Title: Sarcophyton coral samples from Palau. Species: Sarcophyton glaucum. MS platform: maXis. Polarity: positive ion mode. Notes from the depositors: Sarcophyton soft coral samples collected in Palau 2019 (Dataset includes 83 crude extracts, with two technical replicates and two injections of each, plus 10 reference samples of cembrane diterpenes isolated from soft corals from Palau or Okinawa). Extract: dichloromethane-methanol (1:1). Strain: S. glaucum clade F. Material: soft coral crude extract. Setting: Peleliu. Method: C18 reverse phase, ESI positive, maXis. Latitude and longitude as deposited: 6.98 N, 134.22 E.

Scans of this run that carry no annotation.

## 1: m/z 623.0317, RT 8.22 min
m/z:
623.0316 558.0154 541.0056 540.0042 477.9858 475.9897 457.9796 455.9831 415.9673 413.9706 393.9637 353.9479 351.9512 331.9438 329.9495 289.9308
Abund:
100.0 25.2 8.8 88.8 34.7 17.1 6.1 14.7 12.1 14.4 17.4 4.1 6.1 9.6 3.8 5.9

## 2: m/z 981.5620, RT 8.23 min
m/z:
981.5618 979.5514 978.6788 978.5913 839.5107 820.5180 819.5027 805.5807 790.5661 761.4195 759.4480 706.3375 705.3467 681.3470 680.3346 679.3335 665.5120 665.4246 557.9095 504.3481 487.3412 333.2400 324.7939 184.0540 182.0709 173.0810
Abund:
100.0 1.2 0.7 1.0 0.9 1.0 1.1 0.9 0.8 0.7 0.7 0.9 3.6 0.8 2.4 8.9 0.8 0.7 0.7 0.8 0.8 0.8 0.6 1.1 0.7 0.7

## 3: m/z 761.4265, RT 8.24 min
m/z:
761.4293 759.4478 700.4262 699.4238 429.2137 428.2112 427.2033 386.1946 386.1594 385.2203 385.1890 385.1551 384.2199 383.2138 370.1994 369.1955 367.1792 356.1890 342.2025 341.1996 341.1635 326.2090 325.2033 324.1976 248.0869 247.0802 220.0548 184.0555
Abund:
18.0 25.2 5.4 11.6 22.8 82.6 6.7 6.7 11.6 18.2 21.9 44.6 65.8 4.9 21.9 100.0 5.5 7.7 17.2 74.9 19.6 5.2 29.1 12.8 8.7 4.8 14.0 20.1

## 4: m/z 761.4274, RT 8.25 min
m/z:
761.4333 759.4471 699.4236 429.2136 428.2115 427.2028 386.1924 386.1577 385.2179 385.1911 385.1563 384.2194 383.2111 370.1997 369.1956 367.1800 356.1881 342.2030 341.1997 341.1638 326.2079 325.2040 325.1327 324.1953 248.0858 247.0787 220.0544 184.0545
Abund:
13.7 18.7 6.2 17.6 67.6 7.4 5.7 8.7 16.5 22.9 43.0 52.1 5.1 22.2 100.0 5.0 6.9 16.4 62.5 19.0 7.0 21.6 5.6 11.3 6.0 5.3 10.3 21.7

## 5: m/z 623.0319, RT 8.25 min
m/z:
623.0319 558.0148 541.0070 540.0043 478.9870 477.9854 475.9892 457.9792 455.9827 415.9653 413.9716 393.9642 351.9519 331.9451 289.9320 269.9230
Abund:
100.0 29.2 9.9 82.1 3.8 31.0 18.0 5.0 13.7 10.6 10.3 19.7 6.1 9.7 4.2 3.8

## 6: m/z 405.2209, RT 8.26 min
m/z:
313.1678 295.1587 285.1721 277.1486 267.1621 257.1753 253.1096 249.1501 239.1641 225.1103 211.0978 207.0986 199.0939 197.1139 185.1141 183.0998 171.0965 169.0802 159.0977 157.0796 149.0743 147.0584 145.0768 143.0639 133.0778 131.0614 107.0591 105.0440
Abund:
43.0 52.9 52.3 29.9 50.7 40.1 21.1 34.4 100.0 22.0 22.3 22.6 35.3 34.0 21.8 50.8 26.2 30.6 22.9 31.8 34.8 29.4 43.3 33.8 51.1 31.4 29.9 24.7

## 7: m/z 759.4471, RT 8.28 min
m/z:
759.4476 757.5692 757.4352 702.4367 701.4309 700.4305 699.4248 656.4396 655.4326 429.2182 428.3705 428.2119 427.2044 385.2152 385.1541 384.2220 370.1975 369.1944 368.1847 367.1806 356.2159 355.2166 349.1913 341.1992 325.2048 207.9806 184.0544
Abund:
100.0 2.0 3.0 1.5 4.5 16.0 29.7 2.2 2.6 2.2 1.7 11.5 14.1 1.4 2.5 3.0 1.7 7.0 2.0 10.8 2.2 9.7 1.7 6.0 1.7 2.2 23.6

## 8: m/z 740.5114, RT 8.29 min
m/z:
738.5582 614.5605 613.5557 567.3854 556.5010 555.4980 539.3896 427.2046 367.1799 341.1989 314.1729 313.1703 301.2057 295.1602 285.1730 283.1935 273.2095 267.1611 257.1757 255.1965 239.1638 187.1300 185.0572 184.0545 171.0965 147.0933 121.0766 107.0596
Abund:
5.9 5.1 14.3 7.3 23.2 52.7 5.1 21.4 4.6 5.8 7.5 22.1 10.2 6.3 6.7 6.7 4.8 9.6 5.9 12.6 8.3 4.8 5.1 100.0 4.9 4.8 4.9 4.5

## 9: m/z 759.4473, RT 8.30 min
m/z:
759.4474 701.4326 700.4287 699.4249 656.4359 655.4353 428.2105 427.2050 385.1553 369.1944 368.1832 367.1809 356.2196 355.2162 341.1985 184.0543
Abund:
100.0 4.0 16.5 33.2 2.4 4.1 4.6 8.1 2.0 2.2 2.2 11.7 3.3 13.4 1.4 9.4

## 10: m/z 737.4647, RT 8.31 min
m/z:
614.5602 613.5572 585.3945 567.3802 556.4984 555.4967 361.2657 314.1733 313.1688 301.2041 299.1894 295.1577 285.1736 283.1931 273.2094 267.1596 257.1771 255.1972 239.1667 189.1456 187.1299 185.1152 184.0552 161.1122 147.0934 145.0770 133.0773 107.0595
Abund:
9.6 14.0 10.7 12.0 15.9 39.8 19.9 11.1 49.5 20.7 10.4 30.7 21.2 16.4 19.3 15.2 12.6 29.3 15.4 9.7 10.2 10.2 100.0 12.3 9.4 9.7 12.2 9.9

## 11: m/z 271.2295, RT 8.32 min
m/z:
213.1478 201.1427 199.1348 187.1293 186.1985 185.1151 173.1128 161.1106 160.1059 159.0959 157.0802 147.0956 145.0785 135.0938 133.0776 131.0621 121.0754 120.0638 119.0600 109.0751 108.0626 107.0593 105.0432 95.0577 93.0433 91.0259 81.0406 79.0242
Abund:
17.1 17.3 11.3 16.4 13.8 12.4 27.4 17.8 20.0 35.7 15.9 62.9 53.1 41.6 79.1 27.3 57.8 12.2 100.0 60.6 19.4 89.6 86.6 50.0 41.7 46.0 38.3 19.2

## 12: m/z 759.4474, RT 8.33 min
m/z:
759.4460 757.5782 700.4287 699.4261 655.4334 429.2138 428.3674 428.2101 427.2046 386.1579 385.1867 385.1550 384.2191 370.1984 369.1953 368.1857 367.1795 356.2131 356.1861 355.2162 342.2026 341.1992 341.1667 325.2030 325.1328 324.1961 220.0540 184.0541
Abund:
100.0 5.0 17.9 38.8 5.0 8.5 5.4 43.2 15.0 5.0 10.0 29.3 17.9 7.1 32.3 8.0 17.2 4.4 5.7 15.3 5.9 19.6 6.3 6.4 4.9 5.9 3.7 38.2

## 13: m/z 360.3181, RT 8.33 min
m/z:
360.3175 358.1982 299.1835 256.2503 131.0627 122.0717 119.0593 106.0471 105.0429 95.0555
Abund:
24.9 4.7 4.1 7.6 6.5 19.6 4.0 12.3 100.0 4.5

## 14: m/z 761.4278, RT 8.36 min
m/z:
759.4474 703.4662 700.4289 699.4251 515.2621 491.2598 429.2169 428.3668 428.2100 427.2050 386.1587 385.1547 384.2192 370.2000 369.1956 368.1830 367.1795 356.1863 355.2158 341.1997 341.1602 325.2027 325.1360 324.1953 221.0625 207.9828 185.0573 184.0548
Abund:
89.5 5.5 18.6 44.0 8.5 11.8 23.8 9.8 98.0 26.3 17.8 86.4 42.4 15.1 66.7 6.2 21.9 16.0 15.0 29.7 10.9 11.9 9.9 9.8 15.7 6.3 6.9 100.0

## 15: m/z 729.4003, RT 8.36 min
m/z:
729.3998 671.3843 670.3809 669.3790 505.2929 428.3676 427.2016 399.2123 385.1901 357.1925 325.2653 322.3080 321.3054 184.0555
Abund:
100.0 2.5 12.4 27.9 3.0 1.3 2.5 1.3 1.7 2.0 2.7 1.2 5.7 10.7

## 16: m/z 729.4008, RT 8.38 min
m/z:
729.3991 727.4199 671.3842 670.3824 669.3788 505.2902 427.2105 399.2068 395.1760 385.1900 367.1791 357.1959 335.1496 325.2643 321.3050 184.0547
Abund:
100.0 1.2 2.5 12.6 30.3 2.9 2.2 1.8 2.1 3.4 2.0 2.5 1.8 1.7 3.5 13.3

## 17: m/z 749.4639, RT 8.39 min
m/z:
749.4638 746.6045 446.2191 445.2151 361.2664 185.0575 184.0544
Abund:
38.0 5.7 20.2 91.3 11.0 6.1 100.0

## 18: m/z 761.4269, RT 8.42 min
m/z:
759.4484 758.5886 700.4277 699.4239 429.3697 429.2153 428.3649 428.2100 427.2051 386.1602 385.1556 384.2196 370.2025 369.1947 367.1803 356.2095 355.2167 341.1981 341.1620 324.1987 321.3051 301.2046 184.0544
Abund:
76.6 7.3 15.4 34.7 4.9 8.2 9.4 37.5 22.7 8.5 24.8 12.0 5.1 30.7 10.7 4.1 8.0 10.4 5.2 5.9 6.7 4.2 100.0

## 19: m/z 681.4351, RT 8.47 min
m/z:
681.4340 679.3994 678.5663 678.4457 625.4003 623.4177 622.4189 621.4094 431.2371 429.2190 387.2061 370.2029 369.1962 367.3140 367.2731 367.2166 355.1840 351.1854 343.2147 341.2021 339.2408 329.1987 313.1652 285.2701 137.0737 111.0908 109.0752 84.9981
Abund:
100.0 7.2 3.6 3.0 1.4 2.1 2.8 4.5 1.7 9.7 2.4 3.6 16.1 1.7 2.0 1.5 1.9 2.0 2.1 1.7 4.0 2.1 1.5 1.5 1.7 1.5 1.6 2.9

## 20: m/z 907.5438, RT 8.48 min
m/z:
907.5453 905.5864 904.6017 851.5711 845.5170 769.4823 768.5839 767.4645 746.5007 745.4889 723.6002 661.3691 660.3602 659.3640 652.3009 651.3038 593.4780 538.5158 427.2049 390.0268 361.2587 321.3041 207.9811 203.1661 132.0801 120.9431 105.0837 104.0799
Abund:
100.0 1.4 2.0 1.6 1.2 0.9 1.5 1.3 0.9 1.9 1.0 1.1 2.7 4.6 1.7 2.3 1.0 3.6 1.1 2.9 0.9 1.7 1.1 1.1 1.7 0.9 1.1 3.4

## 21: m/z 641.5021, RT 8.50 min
m/z:
639.4188 623.4885 520.5059 519.4902 518.4880 517.4781 516.4751 502.4960 501.4810 500.4767 499.4671 498.4648 357.1953 341.2002 335.3009 334.3008 332.2831 280.2532 264.2530 262.2377 260.2250 243.1994 135.0921 123.0927 109.0765 96.0549 95.0580 81.0408
Abund:
6.4 4.4 10.5 8.4 27.9 46.8 100.0 14.9 6.9 28.2 29.4 62.9 6.5 4.9 6.4 16.5 5.8 5.7 10.3 17.3 33.0 8.0 4.4 7.2 10.3 4.2 11.4 5.5

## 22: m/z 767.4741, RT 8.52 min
m/z:
767.4737 518.2804 517.2759 491.2572 185.0578 184.0548
Abund:
100.0 4.2 12.8 15.3 4.9 99.6

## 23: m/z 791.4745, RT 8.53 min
m/z:
791.4740 732.5014 731.4997 607.5027 518.2834 517.2759 516.2603 515.2597 243.0691 184.0540 146.9602
Abund:
100.0 2.7 5.5 2.7 3.6 12.4 5.7 16.7 2.8 60.4 2.7

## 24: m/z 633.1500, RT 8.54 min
m/z:
633.1507 631.4529 631.4126 630.4567 533.1509 506.4795 505.4801 487.4669 486.4587 465.3298 428.3700 357.0620 356.0623 350.1481 328.2600 325.1892 321.1738 301.0562 299.0525 293.1583 263.2448 262.2425 223.0513 201.1465 135.0926 117.0436 84.9984 83.0542
Abund:
100.0 4.7 2.8 4.6 2.6 3.9 7.1 6.9 2.9 3.0 8.4 4.5 2.2 2.1 2.6 3.0 6.5 3.6 2.1 2.7 3.9 3.1 2.3 3.7 3.5 2.5 3.0 2.6

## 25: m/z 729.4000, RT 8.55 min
m/z:
729.3995 671.3849 670.3788 669.3772 505.2884 395.1754 357.1952 335.1519 321.3060 184.0545
Abund:
100.0 5.3 24.1 53.0 6.2 6.5 7.9 6.3 3.7 8.2

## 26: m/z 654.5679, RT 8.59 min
m/z:
654.5673 652.5659 652.4256 651.4110 534.4850 516.4767 486.4691 355.2154 355.1855 341.1945 340.2449 339.2424 339.1845 311.2010 283.1752 269.1639 262.2388 257.2333 248.1877 239.2235 219.1992 184.8696 165.0712 144.0789 135.0934 109.0736 107.0606 84.9996
Abund:
100.0 5.8 2.2 3.0 6.0 7.1 2.6 2.9 3.3 1.9 2.2 8.1 3.1 2.7 2.1 2.0 6.8 2.0 2.8 2.3 2.6 2.4 2.9 2.9 2.6 2.5 2.0 11.0

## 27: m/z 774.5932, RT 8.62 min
m/z:
774.5912 185.0578 184.0546 104.0808
Abund:
30.9 8.9 100.0 6.1

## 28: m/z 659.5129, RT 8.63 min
m/z:
536.4941 535.4888 534.4855 518.4778 517.4794 516.4753 498.4679 486.4697 350.2957 296.2478 292.2520 278.2339 274.2443 266.2338 263.2430 262.2395 245.2124
Abund:
6.8 40.6 100.0 5.6 33.2 80.0 6.0 9.1 5.5 21.2 4.1 6.1 4.0 4.6 18.7 81.3 6.4

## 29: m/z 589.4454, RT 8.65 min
m/z:
587.5479 587.4164 587.3730 587.2250 339.1842 333.1992 325.2006 316.1889 315.1858 309.2018 297.1743 269.2097 255.1987 253.1442 232.1237 231.1216 215.0893 213.1143 203.1227 195.0989 171.0966 169.0791 167.0633 159.0940 145.0788 131.0614 129.0468 121.0751
Abund:
100.0 6.8 7.8 26.5 6.3 8.3 8.3 9.6 18.4 9.0 16.0 8.0 6.1 6.4 6.9 10.6 6.2 12.2 6.1 7.2 11.2 11.4 8.0 8.0 6.2 12.1 8.0 6.2

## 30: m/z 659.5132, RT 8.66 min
m/z:
536.4933 535.4892 534.4865 518.4828 517.4777 516.4749 498.4623 487.4654 486.4641 350.2983 296.2472 292.2506 278.2354 274.2404 263.2428 262.2395 245.2113 126.0073
Abund:
5.8 37.9 100.0 7.7 30.0 97.6 8.5 4.0 10.2 8.4 23.1 4.9 5.7 4.4 18.7 83.9 5.6 5.1

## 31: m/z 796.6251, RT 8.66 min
m/z:
796.6265 794.4926 793.4890 517.2746 185.0571 184.0545
Abund:
7.4 17.2 28.8 7.2 4.2 100.0

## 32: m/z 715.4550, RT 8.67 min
m/z:
715.4545 713.4464 656.4395 655.4357 428.3674 427.2024 392.2857 367.1822 325.2649 185.0587 184.0545
Abund:
46.9 8.9 9.0 11.7 4.8 5.8 4.3 4.1 16.2 5.7 100.0

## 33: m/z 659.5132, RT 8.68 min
m/z:
657.4396 536.4927 535.4885 534.4855 518.4811 517.4781 516.4741 498.4648 486.4644 350.2974 296.2474 292.2523 278.2362 274.2421 263.2427 262.2398 245.2112
Abund:
9.4 8.0 41.4 100.0 6.3 35.2 86.9 7.5 11.0 7.9 20.7 6.4 5.4 4.5 21.1 76.8 7.6

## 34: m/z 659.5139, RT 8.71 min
m/z:
657.4343 656.5759 536.4911 535.4886 534.4860 518.4813 517.4763 516.4736 498.4651 486.4617 369.1931 350.2965 297.2491 296.2473 292.2516 278.2334 263.2436 262.2394 245.2112
Abund:
24.8 4.7 6.8 39.3 100.0 5.0 30.2 82.4 4.1 8.0 5.2 5.7 4.6 15.9 5.8 4.2 14.6 73.0 5.6

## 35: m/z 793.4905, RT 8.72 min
m/z:
793.4905 491.2550 185.0574 184.0546
Abund:
43.6 4.9 4.6 100.0

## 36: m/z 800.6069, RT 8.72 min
m/z:
800.6072 797.6288 185.0573 184.0545 132.0772 104.0799
Abund:
59.9 5.5 9.5 100.0 4.5 10.7

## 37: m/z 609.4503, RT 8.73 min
m/z:
609.4473 517.4015 360.2580 359.2510 355.1817 307.2157 285.2090 267.1975 201.1455 187.1297 184.0539 175.1303 173.1113 171.0959 157.0814 151.1241 149.1100 147.0937 145.0796 135.0929 131.0626 123.0909 121.0774 119.0623 109.0749 107.0597 95.0586 84.9987
Abund:
100.0 21.2 20.6 28.5 53.8 88.4 51.8 27.7 48.1 26.5 23.8 22.5 31.3 24.2 18.1 20.5 33.7 50.1 20.2 27.1 24.3 26.5 31.6 49.2 26.0 21.0 49.3 38.8

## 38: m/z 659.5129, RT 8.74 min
m/z:
657.4372 656.5697 536.4938 535.4896 534.4852 518.4839 517.4785 516.4745 498.4609 486.4609 341.1974 297.2505 296.2477 292.2526 263.2430 262.2392 245.2124
Abund:
15.1 6.0 6.9 40.2 100.0 6.8 39.0 95.7 9.8 9.6 4.3 5.5 17.7 4.3 15.4 79.6 6.2

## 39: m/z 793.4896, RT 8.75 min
m/z:
793.4902 491.2578 185.0585 184.0543
Abund:
47.1 9.0 4.7 100.0

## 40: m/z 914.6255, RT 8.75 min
m/z:
912.7243 911.7208 911.5703 910.7173 886.5542 885.5638 734.5535 639.2827 607.2582 579.2531 573.5054 572.5044 555.4979 554.4915 536.4830 511.3913 510.3888 394.3238 376.3128 281.2558 280.2511 275.2238 274.2403 258.2155 257.2135 184.0539 132.0777 104.0799
Abund:
33.7 100.0 8.7 67.3 10.1 14.7 14.8 19.3 9.2 12.2 16.7 41.6 17.9 33.7 10.2 9.3 33.2 17.7 12.0 8.5 27.4 17.3 13.5 8.5 34.6 15.3 9.7 38.2

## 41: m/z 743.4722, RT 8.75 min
m/z:
743.4717 493.2729 185.0579 184.0545
Abund:
34.7 5.1 5.7 100.0

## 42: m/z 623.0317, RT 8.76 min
m/z:
623.0315 558.0151 541.0056 540.0038 477.9859 475.9903 457.9789 455.9822 415.9673 413.9727 393.9634 373.9565 351.9511 331.9444 290.9149 289.9323 269.9231
Abund:
100.0 29.1 8.7 83.8 34.0 19.5 5.9 16.6 10.5 11.6 18.7 3.8 7.4 9.7 3.9 5.4 5.0

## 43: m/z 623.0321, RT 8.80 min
m/z:
623.0320 621.4126 558.0136 541.0087 540.0037 478.9872 477.9853 475.9898 457.9751 455.9825 415.9655 413.9716 393.9629 353.9456 351.9523 331.9434 289.9311
Abund:
100.0 10.2 24.1 8.5 78.5 3.9 32.7 17.0 4.2 14.2 10.0 10.6 17.5 3.7 5.9 6.9 5.7

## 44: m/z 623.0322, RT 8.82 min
m/z:
623.0314 621.4108 558.0125 541.0068 540.0036 477.9856 475.9893 457.9815 455.9841 415.9672 413.9712 393.9646 353.9443 351.9489 331.9435 291.9273 289.9309
Abund:
100.0 11.7 25.9 10.2 78.4 29.9 14.7 3.6 15.6 9.5 10.1 17.2 3.8 6.7 8.9 3.8 5.1

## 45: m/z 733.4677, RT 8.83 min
m/z:
733.4677 731.4532 730.4457 679.4753 674.4465 673.4462 613.5582 430.2222 429.2186 428.3671 399.2076 387.2086 371.2000 370.1974 369.1964 361.2604 357.1605 329.1979 326.2681 325.2632 322.3089 321.3052 185.0576 184.0541 168.0804 154.9904 146.9612 123.0933
Abund:
100.0 4.2 1.8 2.0 2.9 4.9 1.7 2.3 10.8 1.6 1.7 3.7 1.3 3.7 22.4 2.0 3.3 2.2 1.2 2.8 2.3 9.7 1.7 14.4 1.5 1.3 1.2 1.2

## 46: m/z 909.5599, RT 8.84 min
m/z:
909.5601 907.7271 906.7786 905.7762 747.5062 661.3666 660.3691 659.3618 654.3088 653.3181 390.0244 347.0844 313.2630 309.2122 207.9812 184.0529 132.0788 104.0791
Abund:
100.0 0.5 0.7 0.5 1.0 0.9 1.9 6.4 0.9 3.2 0.8 0.5 0.7 0.5 0.6 1.0 1.9 2.7

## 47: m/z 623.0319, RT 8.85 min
m/z:
623.0321 621.4113 558.0155 541.0068 540.0035 477.9854 475.9898 457.9796 455.9840 415.9676 413.9704 393.9627 353.9485 351.9510 331.9437 289.9317
Abund:
100.0 4.3 26.5 9.6 72.7 27.2 14.7 3.9 15.6 10.4 9.5 18.1 3.5 4.6 7.7 5.0

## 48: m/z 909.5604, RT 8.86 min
m/z:
909.5607 907.7770 907.6694 907.5767 907.4553 906.6899 852.5586 851.5449 770.5060 769.4836 768.5756 748.5017 723.5934 679.4694 660.3619 659.3605 653.3172 594.4897 593.4805 573.3918 572.3865 497.3137 313.2626 259.1551 207.9814 184.0558 132.0774 104.0801
Abund:
100.0 1.9 1.3 1.9 1.3 1.4 1.8 2.3 2.8 2.3 1.6 1.6 1.8 2.5 2.9 8.7 1.8 2.0 1.3 1.7 1.5 1.3 2.0 1.8 5.3 4.1 6.0 12.9

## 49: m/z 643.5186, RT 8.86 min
m/z:
625.5058 522.5220 520.4992 519.4934 518.4910 502.4931 501.4824 500.4801 334.2999 281.2550 280.2516 264.2539 263.2444 262.2398 256.2482
Abund:
5.1 6.5 10.9 36.8 99.6 14.6 40.1 100.0 5.1 7.6 27.5 5.2 11.6 63.7 4.7

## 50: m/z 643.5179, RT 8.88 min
m/z:
520.4995 519.4945 518.4902 502.4892 501.4836 500.4794 280.2521 263.2434 262.2392
Abund:
11.1 38.5 100.0 8.8 39.0 95.7 21.3 12.3 60.3

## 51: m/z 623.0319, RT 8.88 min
m/z:
623.0316 558.0148 541.0067 540.0042 477.9852 475.9894 457.9814 455.9819 415.9660 413.9716 393.9641 351.9530 331.9437 309.9418 291.9279 289.9323
Abund:
100.0 25.6 9.6 78.7 30.5 18.2 4.5 14.2 10.3 10.7 15.4 7.7 6.9 3.8 3.8 5.0
